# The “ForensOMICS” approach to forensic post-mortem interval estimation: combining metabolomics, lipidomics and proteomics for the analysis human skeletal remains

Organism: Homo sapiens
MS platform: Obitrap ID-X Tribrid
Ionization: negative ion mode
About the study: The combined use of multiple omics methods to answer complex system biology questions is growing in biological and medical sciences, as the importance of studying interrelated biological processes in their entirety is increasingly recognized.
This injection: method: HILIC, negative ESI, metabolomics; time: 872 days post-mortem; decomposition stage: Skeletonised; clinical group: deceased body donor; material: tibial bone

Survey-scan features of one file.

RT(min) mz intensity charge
5.20 781.568 5.5e4 -
5.21 871.651 7.5e4 1
5.21 624.489 4.7e4 -
5.23 845.635 1.1e5 1
5.23 598.409 6.6e4 -
5.24 623.485 1.2e5 -
5.24 878.581 9.4e4 -
5.27 606.516 8.6e4 -
5.27 505.331 5.2e4 1
5.28 459.325 7.4e4 1
5.28 855.506 7.2e4 1
5.28 547.435 6.3e4 1
5.29 698.547 7.4e4 -
5.29 822.553 6.7e4 1
5.30 787.519 2.0e5 1
5.30 725.566 1.1e5 1
5.30 923.493 4.7e4 1
5.31 693.489 7.3e4 1
5.32 708.576 1.6e5 1
5.32 911.770 1.3e5 1
5.32 546.487 6.6e4 1
5.32 1025.856 6.3e4 1
5.32 878.633 5.9e4 1
5.32 622.409 4.9e4 1
5.32 626.505 4.7e4 -
5.33 615.473 2.3e5 1
5.33 605.513 1.9e5 -
5.33 642.493 1.8e5 1
5.33 783.459 1.5e5 1
5.33 1160.001 9.1e4 1
5.33 739.479 8.7e4 1
5.33 851.445 8.5e4 1
5.33 764.547 7.8e4 1
5.33 637.456 6.9e4 -
5.33 1032.716 5.7e4 -
5.33 709.455 5.4e4 1
5.33 941.653 4.8e4 1
5.33 561.486 4.7e4 1
5.33 777.442 4.6e4 1
5.33 699.550 4.6e4 1
